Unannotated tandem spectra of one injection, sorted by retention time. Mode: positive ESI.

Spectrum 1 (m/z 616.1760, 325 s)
84.047, 3 / 126.063, 3 / 135.120, 5 / 159.076, 3 / 185.132, 3 / 187.136, 3 / 208.855, 3 / 213.050, 3 / 225.097, 3 / 263.005, 3 / 267.151, 3 / 273.135, 4 / 311.163, 3 / 312.191, 3 / 342.173, 3 / 418.817, 3 / 431.192, 3 / 445.665, 3 / 446.045, 3 / 461.219, 3 / 488.899, 3 / 490.512, 3 / 495.548, 3 / 517.242, 3 / 533.282, 3 / 534.780, 3 / 543.446, 3 / 557.162, 34 / 558.164, 18 / 559.154, 5 / 560.166, 4 / 561.297, 3 / 563.649, 3 / 601.171, 3 / 614.173, 7 / 616.174, 100

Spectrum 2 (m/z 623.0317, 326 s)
84.084, 7 / 104.105, 8 / 191.128, 7 / 204.927, 10 / 242.144, 7 / 243.140, 10 / 253.149, 8 / 267.057, 8 / 270.918, 7 / 288.928, 7 / 289.952, 9 / 290.012, 8 / 311.124, 7 / 329.003, 8 / 329.964, 7 / 351.957, 10 / 376.155, 8 / 378.847, 7 / 393.977, 9 / 402.177, 8 / 413.985, 13 / 415.965, 11 / 436.459, 9 / 455.973, 13 / 455.995, 13 / 457.974, 7 / 466.282, 8 / 475.986, 13 / 477.991, 32 / 520.011, 9 / 540.005, 89 / 541.001, 16 / 554.281, 7 / 558.027, 16 / 564.147, 7 / 623.029, 100

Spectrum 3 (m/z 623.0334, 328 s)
120.079, 14 / 136.072, 8 / 154.017, 7 / 198.976, 7 / 209.097, 8 / 216.144, 10 / 223.969, 8 / 229.160, 8 / 268.943, 10 / 285.197, 9 / 286.174, 10 / 288.134, 7 / 295.139, 9 / 304.896, 7 / 309.948, 12 / 331.952, 14 / 333.936, 8 / 334.284, 9 / 371.211, 8 / 377.915, 7 / 393.995, 10 / 413.968, 11 / 414.780, 10 / 415.974, 6 / 448.871, 9 / 455.981, 13 / 474.010, 7 / 477.991, 31 / 484.724, 8 / 502.004, 10 / 540.002, 72 / 540.157, 7 / 541.004, 17 / 558.013, 42 / 620.298, 8 / 623.032, 100

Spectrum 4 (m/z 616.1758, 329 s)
498.144, 2 / 555.163, 3 / 557.163, 37 / 558.164, 11 / 559.159, 3 / 614.183, 7 / 616.176, 100

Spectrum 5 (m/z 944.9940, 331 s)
194.083, 29 / 253.124, 66 / 254.120, 27 / 343.033, 28 / 373.161, 30 / 385.182, 28 / 402.206, 34 / 409.020, 43 / 446.502, 38 / 529.224, 32 / 531.274, 48 / 585.268, 28 / 625.206, 25 / 653.479, 27 / 655.357, 39 / 672.819, 100 / 673.805, 28 / 701.757, 38 / 703.357, 47 / 706.502, 36 / 719.311, 29 / 741.457, 31 / 747.829, 31 / 759.780, 28 / 760.435, 34 / 779.946, 29 / 783.921, 26 / 814.141, 42 / 814.793, 36 / 815.202, 63 / 835.426, 25 / 869.253, 48 / 872.079, 42 / 908.277, 72 / 922.053, 26 / 935.063, 44

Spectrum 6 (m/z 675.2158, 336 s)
120.081, 9 / 171.084, 4 / 233.162, 5 / 247.099, 5 / 374.184, 4 / 447.856, 6 / 452.445, 7 / 548.727, 5 / 549.348, 4 / 572.359, 5 / 594.677, 4 / 602.026, 4 / 614.201, 5 / 616.176, 100 / 617.174, 33 / 618.168, 10 / 620.238, 6 / 638.339, 5 / 640.314, 7 / 643.321, 4 / 647.019, 4 / 656.165, 4 / 656.321, 4 / 673.413, 22

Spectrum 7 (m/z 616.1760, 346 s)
498.147, 2 / 555.169, 3 / 556.168, 2 / 557.162, 46 / 558.165, 19 / 559.167, 2 / 614.180, 6 / 616.176, 100

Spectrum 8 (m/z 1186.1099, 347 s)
209.079, 4 / 213.092, 5 / 230.101, 5 / 309.160, 4 / 383.184, 4 / 401.203, 100 / 402.204, 22 / 405.216, 4 / 484.236, 5 / 484.300, 7 / 502.250, 67 / 503.253, 22 / 589.285, 41 / 589.394, 6 / 590.291, 15 / 591.278, 5 / 617.219, 5 / 691.878, 7 / 702.367, 10 / 819.386, 4 / 856.402, 6 / 874.408, 17 / 875.421, 4 / 966.060, 5 / 1019.318, 7 / 1040.719, 4 / 1077.893, 5 / 1103.390, 4 / 1108.515, 8 / 1166.125, 5 / 1180.922, 8 / 1182.029, 7 / 1183.639, 6 / 1183.906, 5 / 1184.024, 5 / 1184.211, 13

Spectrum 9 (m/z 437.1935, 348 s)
99.057, 7 / 142.078, 10 / 151.133, 7 / 209.137, 6 / 218.120, 6 / 262.935, 8 / 297.877, 10 / 305.132, 7 / 309.926, 9 / 312.159, 7 / 312.990, 7 / 319.866, 12 / 335.177, 5 / 337.200, 6 / 349.731, 6 / 365.888, 6 / 366.966, 6 / 370.160, 6 / 391.787, 9 / 404.820, 6 / 408.199, 8 / 437.195, 100

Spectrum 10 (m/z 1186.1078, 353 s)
140.074, 6 / 284.123, 8 / 304.156, 4 / 314.143, 8 / 385.163, 5 / 401.204, 100 / 402.208, 23 / 402.269, 4 / 472.202, 5 / 502.248, 33 / 503.252, 11 / 505.266, 7 / 589.279, 36 / 589.344, 5 / 590.291, 20 / 591.316, 5 / 603.858, 6 / 617.163, 6 / 702.364, 5 / 794.105, 5 / 824.475, 5 / 874.421, 11 / 875.424, 4 / 886.051, 4 / 892.738, 5 / 893.503, 5 / 1060.710, 7 / 1097.685, 5 / 1100.835, 6 / 1105.223, 5 / 1157.108, 7 / 1178.266, 6 / 1182.372, 4 / 1183.631, 8 / 1183.993, 6 / 1184.390, 5

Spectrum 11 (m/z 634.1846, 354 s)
110.068, 7 / 136.059, 6 / 174.087, 7 / 184.071, 7 / 185.095, 7 / 207.147, 5 / 239.999, 8 / 254.155, 5 / 263.126, 5 / 263.929, 5 / 272.179, 5 / 287.947, 5 / 336.240, 8 / 358.900, 7 / 367.138, 5 / 427.215, 6 / 433.109, 5 / 437.197, 9 / 475.995, 7 / 480.840, 6 / 502.811, 5 / 521.646, 6 / 535.808, 6 / 540.116, 5 / 549.213, 6 / 555.165, 8 / 557.161, 16 / 562.952, 7 / 576.250, 8 / 595.739, 6 / 604.830, 6 / 614.190, 12 / 616.178, 100 / 617.198, 43 / 618.176, 11 / 632.173, 7

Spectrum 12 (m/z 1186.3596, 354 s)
132.989, 5 / 189.113, 5 / 385.166, 6 / 393.293, 5 / 401.201, 100 / 402.205, 22 / 417.225, 5 / 456.200, 4 / 472.214, 5 / 502.252, 48 / 502.369, 7 / 503.261, 15 / 548.234, 5 / 589.280, 48 / 590.286, 15 / 702.383, 7 / 703.378, 5 / 704.409, 5 / 874.398, 11 / 875.410, 4 / 998.965, 5 / 1010.911, 5 / 1015.499, 6 / 1084.020, 6 / 1092.026, 4 / 1133.853, 6 / 1140.509, 7 / 1169.450, 6 / 1174.880, 6 / 1180.644, 5 / 1182.377, 6 / 1183.371, 5 / 1183.831, 6 / 1183.955, 6 / 1184.008, 6 / 1184.199, 5

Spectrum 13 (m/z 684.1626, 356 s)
169.127, 7 / 187.145, 8 / 202.118, 6 / 237.126, 7 / 251.047, 7 / 258.137, 8 / 270.197, 7 / 275.055, 6 / 320.880, 8 / 425.816, 10 / 437.193, 22 / 437.348, 7 / 442.675, 9 / 483.015, 9 / 494.583, 7 / 497.884, 8 / 521.138, 57 / 522.141, 14 / 564.493, 7 / 579.154, 14 / 580.285, 9 / 591.219, 8 / 594.173, 19 / 595.167, 16 / 597.558, 9 / 610.900, 7 / 612.169, 22 / 613.178, 13 / 626.159, 10 / 638.154, 14 / 639.160, 9 / 642.194, 6 / 644.174, 6 / 656.167, 100 / 657.173, 50 / 658.176, 19

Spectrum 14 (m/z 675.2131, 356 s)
557.155, 8 / 614.181, 6 / 615.178, 4 / 616.177, 100 / 617.175, 45 / 618.184, 12

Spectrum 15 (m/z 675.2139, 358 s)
557.154, 5 / 614.176, 7 / 616.174, 100 / 617.180, 45 / 618.180, 12

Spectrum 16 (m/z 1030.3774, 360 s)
127.047, 5 / 136.075, 6 / 168.039, 5 / 577.665, 4 / 577.792, 5 / 614.179, 11 / 615.103, 6 / 615.174, 7 / 616.176, 100 / 617.181, 44 / 618.109, 5 / 618.182, 10 / 634.173, 8 / 658.212, 7 / 663.823, 4 / 683.297, 5 / 755.346, 5 / 770.161, 6 / 795.548, 7 / 798.295, 4 / 800.434, 5 / 844.790, 6 / 845.879, 7 / 879.156, 6 / 884.637, 6 / 903.945, 6 / 916.498, 5 / 924.417, 4 / 926.826, 5 / 951.926, 5 / 1027.514, 5

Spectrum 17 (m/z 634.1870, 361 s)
557.160, 11 / 558.166, 6 / 614.185, 6 / 616.176, 100 / 617.176, 39 / 618.182, 10

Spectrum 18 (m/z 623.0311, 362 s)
120.081, 8 / 127.988, 7 / 136.072, 7 / 157.093, 8 / 209.099, 6 / 214.963, 6 / 226.972, 9 / 242.907, 9 / 277.791, 7 / 279.104, 7 / 287.980, 7 / 289.144, 8 / 290.028, 8 / 290.944, 7 / 311.968, 8 / 319.084, 7 / 330.891, 8 / 370.951, 6 / 393.976, 16 / 401.022, 7 / 413.974, 8 / 415.979, 9 / 422.476, 7 / 437.197, 12 / 475.990, 29 / 478.008, 15 / 478.960, 7 / 539.709, 7 / 540.002, 73 / 541.000, 12 / 558.019, 13 / 559.204, 7 / 561.181, 9 / 619.188, 20 / 620.181, 29 / 623.030, 100

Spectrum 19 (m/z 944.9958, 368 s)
120.084, 53 / 143.071, 35 / 235.103, 23 / 277.116, 34 / 337.122, 23 / 338.054, 34 / 376.447, 27 / 398.034, 28 / 404.201, 27 / 546.815, 36 / 559.248, 29 / 571.303, 32 / 578.371, 23 / 614.214, 31 / 615.834, 39 / 616.194, 23 / 617.170, 25 / 620.205, 38 / 671.324, 40 / 684.600, 27 / 691.135, 25 / 692.366, 32 / 722.829, 25 / 725.073, 33 / 739.554, 35 / 744.488, 24 / 772.484, 36 / 791.316, 38 / 814.903, 29 / 833.572, 25 / 897.021, 34 / 899.797, 48 / 911.522, 23 / 944.990, 100

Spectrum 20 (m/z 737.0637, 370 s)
90.053, 16 / 126.058, 8 / 136.076, 10 / 155.077, 8 / 184.072, 100 / 185.076, 24 / 243.112, 8 / 249.155, 10 / 268.162, 11 / 277.152, 10 / 302.136, 8 / 314.144, 12 / 337.289, 8 / 385.028, 10 / 403.202, 14 / 419.222, 13 / 517.277, 13 / 536.239, 10 / 556.285, 18 / 565.562, 11 / 569.807, 8 / 593.350, 8 / 595.824, 18 / 596.319, 8 / 605.332, 8 / 638.744, 8 / 640.267, 9 / 645.339, 19 / 657.340, 9 / 680.385, 8 / 685.585, 9 / 704.437, 9 / 726.383, 16 / 733.550, 10 / 734.565, 52 / 735.121, 8

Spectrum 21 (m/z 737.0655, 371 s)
102.055, 7 / 136.075, 12 / 137.086, 5 / 172.070, 9 / 184.074, 100 / 185.078, 21 / 211.152, 5 / 218.087, 5 / 228.182, 5 / 243.140, 6 / 249.157, 10 / 250.155, 13 / 277.153, 14 / 315.128, 6 / 328.221, 7 / 348.207, 10 / 356.212, 6 / 403.194, 16 / 516.282, 10 / 518.302, 7 / 518.792, 6 / 519.295, 8 / 529.849, 5 / 587.715, 8 / 610.293, 5 / 628.310, 10 / 669.370, 5 / 669.851, 8 / 681.362, 5 / 683.358, 6 / 715.730, 6 / 725.895, 8 / 731.381, 6 / 733.658, 5 / 734.569, 32 / 735.488, 5

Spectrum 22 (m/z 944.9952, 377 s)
104.105, 46 / 230.160, 63 / 252.967, 40 / 253.122, 31 / 302.147, 38 / 318.303, 34 / 390.311, 39 / 401.201, 40 / 465.817, 57 / 615.819, 34 / 616.179, 100 / 617.195, 51 / 634.164, 51 / 670.186, 37 / 702.115, 45 / 707.887, 52 / 717.566, 51 / 730.608, 37 / 736.885, 40 / 757.517, 63 / 777.866, 32 / 798.820, 48 / 826.737, 53 / 836.030, 59 / 853.926, 41 / 868.531, 38 / 869.812, 35 / 878.657, 63 / 883.642, 37 / 890.246, 32 / 918.997, 36

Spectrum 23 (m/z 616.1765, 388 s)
109.023, 2 / 136.079, 2 / 149.026, 1 / 185.119, 2 / 188.103, 2 / 266.902, 2 / 306.141, 2 / 313.270, 2 / 337.058, 1 / 338.115, 1 / 478.331, 2 / 498.147, 2 / 512.172, 1 / 552.558, 2 / 555.173, 4 / 557.162, 35 / 558.162, 18 / 559.166, 5 / 583.349, 2 / 614.181, 3 / 616.175, 100

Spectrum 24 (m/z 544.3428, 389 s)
86.094, 4 / 104.111, 12 / 114.100, 4 / 125.001, 7 / 129.098, 4 / 129.129, 5 / 161.095, 5 / 183.151, 5 / 184.074, 100 / 185.074, 15 / 258.118, 9 / 282.282, 5 / 294.994, 4 / 337.280, 13 / 340.058, 4 / 340.294, 4 / 348.051, 5 / 359.778, 5 / 364.187, 9 / 394.910, 8 / 412.185, 4 / 451.820, 8 / 452.982, 7 / 473.211, 6 / 475.205, 5 / 478.354, 4 / 483.244, 17 / 484.263, 5 / 496.967, 4 / 522.091, 5 / 544.345, 7

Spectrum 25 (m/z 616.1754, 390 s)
188.926, 2 / 253.162, 2 / 282.278, 5 / 284.939, 2 / 301.299, 2 / 313.278, 3 / 345.362, 2 / 360.073, 2 / 424.901, 2 / 457.800, 2 / 482.347, 2 / 513.871, 3 / 515.737, 2 / 528.149, 3 / 544.144, 2 / 557.162, 48 / 557.256, 2 / 558.123, 2 / 558.166, 11 / 559.165, 2 / 614.182, 3 / 616.173, 100

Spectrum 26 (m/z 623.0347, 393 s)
120.085, 13 / 157.112, 8 / 168.004, 8 / 235.111, 9 / 243.201, 8 / 253.933, 11 / 267.266, 10 / 269.928, 8 / 315.054, 10 / 322.274, 8 / 323.264, 9 / 326.350, 9 / 329.953, 12 / 345.105, 13 / 352.391, 11 / 354.944, 9 / 363.285, 8 / 363.324, 8 / 368.086, 8 / 393.305, 9 / 396.890, 8 / 416.964, 15 / 439.016, 11 / 447.161, 8 / 455.996, 15 / 475.990, 20 / 477.984, 44 / 500.855, 9 / 535.767, 10 / 540.011, 90 / 558.029, 16 / 561.763, 11 / 565.977, 8 / 592.635, 9 / 594.197, 10 / 623.029, 100

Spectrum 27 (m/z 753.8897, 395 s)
101.066, 30 / 104.054, 24 / 104.104, 21 / 120.063, 23 / 131.120, 24 / 136.074, 67 / 142.936, 24 / 184.076, 24 / 187.145, 100 / 215.138, 53 / 219.157, 23 / 265.113, 42 / 283.124, 96 / 323.154, 23 / 343.193, 73 / 362.276, 23 / 382.273, 41 / 395.156, 24 / 396.159, 32 / 414.173, 28 / 452.744, 21 / 495.353, 28 / 496.375, 30 / 516.026, 24 / 591.403, 26 / 594.127, 33 / 600.925, 25 / 612.350, 26 / 685.388, 32 / 687.717, 23 / 708.387, 23 / 721.044, 25 / 722.679, 23 / 745.127, 22 / 750.260, 22 / 750.384, 29

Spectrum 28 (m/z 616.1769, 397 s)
129.107, 3 / 136.073, 5 / 165.098, 4 / 173.041, 4 / 187.138, 3 / 226.898, 4 / 257.050, 3 / 257.145, 4 / 282.278, 5 / 305.936, 5 / 309.133, 3 / 322.184, 3 / 357.348, 3 / 372.849, 3 / 402.952, 3 / 404.995, 3 / 405.240, 4 / 448.750, 3 / 450.100, 3 / 453.997, 4 / 492.145, 3 / 507.235, 4 / 521.155, 3 / 536.027, 3 / 540.213, 4 / 555.174, 4 / 556.163, 6 / 557.154, 26 / 558.164, 22 / 559.173, 8 / 566.366, 3 / 584.078, 3 / 593.305, 4 / 597.283, 3 / 614.169, 9 / 616.176, 100

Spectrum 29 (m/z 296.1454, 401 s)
104.107, 19 / 112.990, 6 / 124.998, 11 / 146.972, 7 / 149.010, 7 / 167.024, 11 / 178.917, 4 / 184.071, 36 / 188.921, 10 / 190.962, 4 / 192.958, 8 / 196.928, 17 / 206.933, 12 / 208.931, 5 / 212.936, 5 / 213.956, 14 / 214.939, 35 / 216.984, 7 / 222.942, 4 / 226.940, 8 / 228.979, 8 / 231.960, 7 / 232.947, 6 / 235.993, 5 / 237.992, 40 / 238.994, 9 / 240.103, 7 / 240.956, 19 / 244.950, 6 / 252.952, 25 / 254.009, 14 / 256.003, 100 / 257.003, 7 / 272.014, 5 / 274.015, 36 / 282.017, 12

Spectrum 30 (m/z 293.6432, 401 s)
83.088, 5 / 86.099, 10 / 104.107, 11 / 105.112, 7 / 137.100, 5 / 146.975, 8 / 158.024, 8 / 162.925, 5 / 170.916, 9 / 178.933, 5 / 184.075, 20 / 188.927, 29 / 194.935, 5 / 195.957, 5 / 196.929, 24 / 206.923, 5 / 213.958, 18 / 214.939, 27 / 221.995, 5 / 222.952, 7 / 224.950, 5 / 226.947, 6 / 230.950, 8 / 232.948, 10 / 236.000, 9 / 237.990, 59 / 238.992, 6 / 244.952, 11 / 252.961, 19 / 254.012, 10 / 256.002, 100 / 257.006, 5 / 262.963, 6 / 269.985, 6 / 270.963, 7 / 274.012, 41

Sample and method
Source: Homo sapiens
MS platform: maXis
Study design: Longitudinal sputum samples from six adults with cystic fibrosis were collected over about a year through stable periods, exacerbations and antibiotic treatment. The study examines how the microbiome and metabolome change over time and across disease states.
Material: sputum
Clinical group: cystic fibrosis
Method: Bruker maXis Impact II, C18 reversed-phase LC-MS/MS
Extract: ethyl acetate and methanol
Data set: Longitudinal CF Sputum Samples
